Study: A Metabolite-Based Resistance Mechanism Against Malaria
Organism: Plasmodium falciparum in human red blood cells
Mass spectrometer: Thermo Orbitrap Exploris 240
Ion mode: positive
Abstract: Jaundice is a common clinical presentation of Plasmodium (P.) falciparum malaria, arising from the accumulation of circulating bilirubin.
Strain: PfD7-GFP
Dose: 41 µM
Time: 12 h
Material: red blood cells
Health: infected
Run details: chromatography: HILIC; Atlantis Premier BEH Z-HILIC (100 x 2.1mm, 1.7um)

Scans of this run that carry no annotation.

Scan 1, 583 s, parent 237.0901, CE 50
M/Z | 237.092 | 192.055 | 128.094 | 102.973 | 97.076
INTENSITY | 18 | 36 | 100 | 14 | 56

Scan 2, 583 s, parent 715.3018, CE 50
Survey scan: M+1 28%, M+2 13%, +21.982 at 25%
M/Z | 239.106 | 192.056 | 152.038 | 143.118 | 131.118 | 112.099 | 88.075 | 84.081
INTENSITY | 100 | 1 | 3 | 1 | 11 | 2 | 5 | 1

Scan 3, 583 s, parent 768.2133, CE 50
M/Z | 530.118 | 448.145 | 310.027 | 293.025 | 292.023 | 262.006 | 251.985 | 233.976 | 157.134 | 84.080
INTENSITY | 72 | 59 | 30 | 77 | 62 | 100 | 26 | 38 | 74 | 27

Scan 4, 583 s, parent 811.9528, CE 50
M/Z | 742.185 | 624.821 | 345.856 | 328.090 | 328.038 | 296.951 | 242.059 | 207.253
INTENSITY | 96 | 94 | 92 | 100 | 96 | 99 | 95 | 85

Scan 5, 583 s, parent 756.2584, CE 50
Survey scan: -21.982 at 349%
M/Z | 336.035 | 280.063 | 279.061 | 278.064 | 277.061 | 254.073 | 123.897 | 95.103
INTENSITY | 43 | 64 | 84 | 48 | 100 | 38 | 38 | 39

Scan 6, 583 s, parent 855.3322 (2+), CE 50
M/Z | 1355.200 | 499.147 | 279.059 | 277.061 | 247.589 | 240.108 | 239.106 | 174.640
INTENSITY | 16 | 15 | 21 | 53 | 15 | 36 | 100 | 15

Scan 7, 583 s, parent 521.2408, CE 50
M/Z | 449.131 | 434.754 | 180.198 | 153.960 | 66.927
INTENSITY | 93 | 100 | 84 | 86 | 84

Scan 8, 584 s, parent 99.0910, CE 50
M/Z | 85.360 | 80.629 | 58.528 | 40.202
INTENSITY | 91 | 100 | 96 | 86

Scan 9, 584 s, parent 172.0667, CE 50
M/Z | 158.014 | 78.036 | 77.027 | 60.057 | 51.898
INTENSITY | 21 | 24 | 100 | 55 | 20

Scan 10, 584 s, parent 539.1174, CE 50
M/Z | 539.119 | 460.127 | 381.840 | 301.019 | 299.004 | 270.972 | 165.842 | 128.095 | 62.060
INTENSITY | 15 | 4 | 4 | 100 | 11 | 7 | 4 | 12 | 4

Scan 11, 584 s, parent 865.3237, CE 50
M/Z | 723.236 | 277.062 | 261.087 | 218.124
INTENSITY | 17 | 41 | 100 | 15

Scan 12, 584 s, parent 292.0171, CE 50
M/Z | 285.000 | 262.007 | 251.986 | 128.064 | 99.948
INTENSITY | 24 | 100 | 25 | 22 | 33
